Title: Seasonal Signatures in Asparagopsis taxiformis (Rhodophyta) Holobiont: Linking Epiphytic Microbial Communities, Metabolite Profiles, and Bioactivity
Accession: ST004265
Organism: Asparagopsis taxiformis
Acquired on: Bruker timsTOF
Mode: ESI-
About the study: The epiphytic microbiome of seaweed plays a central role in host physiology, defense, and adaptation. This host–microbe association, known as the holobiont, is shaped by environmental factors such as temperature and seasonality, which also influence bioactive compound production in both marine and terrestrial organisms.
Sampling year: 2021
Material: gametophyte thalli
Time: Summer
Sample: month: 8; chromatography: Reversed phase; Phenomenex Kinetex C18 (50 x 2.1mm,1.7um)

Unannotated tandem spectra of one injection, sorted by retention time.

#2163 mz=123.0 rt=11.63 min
* 123.0 100

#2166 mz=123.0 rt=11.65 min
* 123.0 100

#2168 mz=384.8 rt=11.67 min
* 126.9 100

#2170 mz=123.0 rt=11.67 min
* 123.0 100

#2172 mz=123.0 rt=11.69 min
* 123.0 100

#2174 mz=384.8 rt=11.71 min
* 126.9 100
* 384.8 82

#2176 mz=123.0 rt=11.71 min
* 122.9 13
* 123.0 100

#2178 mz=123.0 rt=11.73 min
* 123.0 100

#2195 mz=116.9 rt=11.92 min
* 116.9 100

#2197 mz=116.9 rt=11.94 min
* 100.9 63
* 116.9 100

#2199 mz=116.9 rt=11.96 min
* 100.9 40
* 116.9 100

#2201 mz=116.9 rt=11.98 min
* 100.9 60
* 116.9 100

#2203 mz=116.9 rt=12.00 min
* 100.9 52
* 116.9 100

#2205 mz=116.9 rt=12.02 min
* 116.9 100

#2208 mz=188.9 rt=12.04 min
* 126.9 100

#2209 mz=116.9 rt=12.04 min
* 100.9 39
* 116.9 100

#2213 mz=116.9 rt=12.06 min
* 100.9 42
* 116.9 100

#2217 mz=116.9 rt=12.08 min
* 100.9 64
* 116.9 100

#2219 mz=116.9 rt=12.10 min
* 100.9 27
* 116.9 100

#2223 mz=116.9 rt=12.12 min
* 100.9 23
* 116.9 100

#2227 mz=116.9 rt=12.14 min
* 100.9 40
* 116.9 100

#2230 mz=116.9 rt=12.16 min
* 100.9 64
* 116.9 100

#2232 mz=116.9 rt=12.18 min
* 100.9 77
* 116.9 100

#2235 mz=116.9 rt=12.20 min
* 100.9 21
* 116.9 100

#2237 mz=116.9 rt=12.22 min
* 100.9 48
* 116.9 100

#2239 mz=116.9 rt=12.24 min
* 116.9 100

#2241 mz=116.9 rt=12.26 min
* 100.9 36
* 116.9 100

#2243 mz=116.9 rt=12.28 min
* 100.9 71
* 116.9 100

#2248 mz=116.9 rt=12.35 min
* 116.9 100

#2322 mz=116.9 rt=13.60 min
* 100.9 88
* 116.9 100

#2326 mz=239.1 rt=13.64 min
* 221.1 100

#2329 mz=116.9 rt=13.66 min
* 100.9 42
* 116.9 100

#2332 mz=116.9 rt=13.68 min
* 100.9 100
* 116.9 82

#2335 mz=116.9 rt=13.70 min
* 100.9 63
* 116.9 100

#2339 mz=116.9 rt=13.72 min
* 100.9 37
* 116.9 100

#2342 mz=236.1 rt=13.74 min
* 218.1 100

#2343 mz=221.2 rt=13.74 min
* 221.2 100

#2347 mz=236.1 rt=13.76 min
* 177.1 82
* 216.9 100

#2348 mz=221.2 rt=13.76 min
* 138.9 100

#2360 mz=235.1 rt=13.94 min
* 177.1 77
* 218.1 72
* 235.1 100

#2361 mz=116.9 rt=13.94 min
* 100.9 100
* 116.9 72

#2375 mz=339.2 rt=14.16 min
* 339.2 100

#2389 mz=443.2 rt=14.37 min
* 365.2 100
* 365.9 27
* 366.2 32

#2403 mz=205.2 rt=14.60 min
* 190.1 6
* 205.2 100

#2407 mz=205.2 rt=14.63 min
* 205.2 100

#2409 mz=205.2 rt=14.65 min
* 204.6 4
* 205.2 100

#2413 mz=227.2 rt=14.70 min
* 227.2 100

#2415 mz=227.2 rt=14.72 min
* 126.9 22
* 227.2 100

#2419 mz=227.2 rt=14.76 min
* 227.2 100

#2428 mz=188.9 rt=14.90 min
* 126.9 100

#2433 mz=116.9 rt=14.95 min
* 100.9 57
* 116.9 100

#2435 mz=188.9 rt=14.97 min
* 126.9 100
* 188.9 15
